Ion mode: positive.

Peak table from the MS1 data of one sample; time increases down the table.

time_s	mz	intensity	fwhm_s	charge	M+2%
903	539.534	6.6e1	5	-	-
903	428.422	6.6e1	15	-	-
903	454.370	6.6e1	4	-	-
903	674.655	5.5e1	7	1	-
903	394.350	5.1e1	21	-	-
903	581.587	5.1e1	15	-	-
903	659.530	4.8e1	4	-	-
903	623.620	4.3e1	5	-	-
903	635.635	4.2e1	5	-	-
903	688.670	4.1e1	7	-	-
903	515.444	6.0e1	15	-	-
903	475.407	5.6e1	6	-	-
903	411.367	5.5e1	21	-	-
903	500.420	5.3e1	7	-	-
903	270.285	4.8e1	13	-	-
903	165.995	4.7e1	20	-	-
903	621.625	4.7e1	9	-	-
903	652.676	3.9e1	4	-	-
904	568.568	8.2e1	6	-	-
904	335.278	6.8e1	9	-	-
904	380.332	6.1e1	17	-	-
904	644.617	5.3e1	12	-	-
904	449.395	4.3e1	5	-	-
904	454.443	1.7e2	3	-	-
904	479.447	1.0e2	13	-	-
904	455.444	9.3e1	6	-	-
904	453.423	8.0e1	2	-	-
904	662.663	6.6e1	4	-	-
905	620.604	9.3e1	8	-	-
905	650.645	6.9e1	6	-	-
905	422.383	6.6e1	5	-	-
905	626.570	5.6e1	7	-	-
905	513.418	5.3e1	6	-	-
905	391.293	4.7e1	10	-	-
905	542.465	1.2e2	6	-	-
905	646.629	8.4e1	11	-	-
905	672.650	5.0e1	6	-	-
905	443.345	4.7e1	17	-	-
905	654.607	4.6e1	3	-	-
905	760.579	4.5e1	8	-	-
906	592.587	1.3e2	5	-	-
906	608.612	1.1e2	5	-	-
906	622.625	1.0e2	8	-	-
906	618.593	9.9e1	5	-	-
906	514.449	8.8e1	17	-	-
906	423.365	8.6e1	9	-	-
906	491.443	8.3e1	8	-	-
906	624.644	7.1e1	6	-	-
906	528.437	1.6e2	5	-	-
906	484.391	1.5e2	37	-	-
906	141.990	1.3e2	25	-	-
906	634.624	9.6e1	8	1	-
906	141.965	9.5e1	11	-	-
906	488.425	8.8e1	17	-	-
906	596.613	7.9e1	3	-	-
906	517.452	7.9e1	3	-	-
906	142.998	7.0e1	10	-	-
906	610.630	6.6e1	11	-	-
906	605.580	6.2e1	10	-	-
906	437.383	5.8e1	3	-	-
906	241.891	5.6e1	7	-	-
906	703.543	5.3e1	4	-	-
906	643.574	5.3e1	6	-	-
906	338.344	4.3e1	9	-	-
906	457.459	4.1e1	4	-	-
906	663.480	4.0e1	5	-	-
907	243.892	1.3e2	31	-	-
907	498.503	1.3e2	12	-	-
907	505.460	1.0e2	6	-	-
907	539.533	7.9e1	4	-	-
907	621.612	6.4e1	5	-	-
907	664.679	5.5e1	4	-	-
907	804.605	4.9e1	9	-	-
907	612.545	9.5e1	13	1	-
907	531.474	9.3e1	14	-	-
907	581.578	7.2e1	4	-	-
907	628.575	6.6e1	4	-	-
907	335.288	6.5e1	3	-	-
907	638.651	5.9e1	19	-	-
907	245.890	5.3e1	12	-	-
907	499.405	5.1e1	6	-	-
907	642.498	4.6e1	4	-	-
907	398.371	4.2e1	10	-	-
908	481.462	1.2e2	17	-	-
908	632.615	1.1e2	7	-	-
908	573.506	9.4e1	7	-	-
908	599.533	5.9e1	7	-	-
908	668.603	4.9e1	9	-	-
908	541.550	3.8e1	4	-	-
908	410.362	1.2e2	7	-	-
908	554.560	1.1e2	6	-	-
908	489.420	7.5e1	7	-	-
908	394.350	6.3e1	16	-	-
908	471.476	6.1e1	10	-	-
908	407.341	4.3e1	15	-	-
909	546.505	1.7e2	15	-	-
909	528.430	1.6e2	42	-	-
909	543.469	6.7e1	7	-	-
909	503.446	6.6e1	3	-	-
909	676.666	6.5e1	7	-	-
